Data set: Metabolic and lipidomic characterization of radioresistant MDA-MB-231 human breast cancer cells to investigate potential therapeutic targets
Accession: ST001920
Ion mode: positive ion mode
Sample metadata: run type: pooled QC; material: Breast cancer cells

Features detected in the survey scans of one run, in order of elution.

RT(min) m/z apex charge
0.64 684.8 2.3e4 -
0.64 684.0 2.1e4 -
0.64 593.7 1.9e4 -
0.64 624.4 1.8e4 -
0.64 508.6 3.4e4 -
0.64 684.0 2.3e4 -
0.64 1042.3 1.9e4 -
0.64 772.4 1.8e4 -
0.64 750.3 1.7e4 -
0.64 595.2 3.2e4 -
0.64 595.8 2.3e4 -
0.64 704.5 2.2e4 -
0.64 671.2 2.0e4 -
0.65 625.2 2.7e4 -
0.65 808.5 2.5e4 -
0.65 590.9 2.1e4 -
0.65 522.3 1.9e4 -
0.65 630.8 1.8e4 -
0.65 677.3 1.8e4 -
0.65 718.5 3.4e4 -
0.65 746.6 3.2e4 -
0.65 734.7 2.6e4 -
0.65 840.7 2.1e4 -
0.65 607.5 2.0e4 -
0.65 820.6 2.9e4 -
0.65 780.3 2.2e4 -
0.65 809.9 1.8e4 -
0.65 577.5 2.5e4 -
0.65 537.1 2.0e4 -
0.65 522.7 2.0e4 -
0.65 1034.0 1.8e4 -
0.65 707.6 1.7e4 -
0.65 617.0 2.0e4 -
0.65 641.9 2.0e4 -
0.65 1053.8 1.8e4 -
0.65 746.9 1.7e4 -
0.66 532.2 3.5e4 1
0.66 820.4 3.2e4 -
0.66 576.7 2.7e4 -
0.66 794.6 2.5e4 -
0.66 896.7 2.4e4 -
0.66 825.0 2.1e4 -
0.66 747.8 1.8e4 -
0.66 811.7 1.7e4 -
0.66 768.4 2.7e4 1
0.66 822.6 2.5e4 1
0.66 776.3 2.1e4 -
0.66 1168.2 1.9e4 1
0.66 599.1 1.7e4 -
0.66 795.6 2.4e4 -
0.66 772.8 2.2e4 -
0.66 1168.6 1.9e4 1
0.66 735.4 1.8e4 -
0.66 1032.5 1.8e4 -
0.66 752.3 1.7e4 -
0.66 631.2 1.7e4 -
0.66 1014.4 3.2e4 -
0.66 721.5 2.9e4 -
0.66 562.7 2.5e4 -
0.66 797.5 2.4e4 -
0.66 607.4 2.4e4 -
0.66 640.9 2.2e4 -
0.66 796.6 2.2e4 -
0.66 624.7 2.0e4 -
0.66 576.0 1.9e4 -
0.66 565.1 1.9e4 -
0.66 688.5 1.8e4 1
0.66 792.2 1.7e4 -
0.66 671.3 1.7e4 -
0.66 1041.1 1.7e4 -
0.66 800.0 2.9e4 -
0.66 1036.0 2.5e4 -
0.66 825.8 2.3e4 1
0.66 797.3 2.2e4 -
0.66 777.5 2.0e4 -
0.66 1086.8 2.0e4 -
0.66 834.6 1.9e4 1
0.66 778.3 1.9e4 -
0.67 608.8 3.6e4 -
0.67 815.0 2.7e4 -
0.67 774.4 2.5e4 -
0.67 627.0 2.4e4 -
0.67 777.1 2.2e4 -
0.67 687.1 2.2e4 -
0.67 580.3 1.7e4 -
0.67 762.4 3.3e4 -
0.67 895.1 2.6e4 -
0.67 504.6 2.1e4 -
0.67 783.9 2.1e4 -
0.67 1008.4 2.1e4 -
0.67 775.5 2.1e4 -
0.67 823.6 1.8e4 -
0.67 796.4 2.5e4 -
0.67 776.4 2.5e4 -
0.67 592.2 2.3e4 -
0.67 734.1 2.3e4 -
0.67 704.3 2.2e4 -
0.67 986.2 2.1e4 -
0.67 687.3 2.0e4 -
0.67 658.2 1.9e4 -
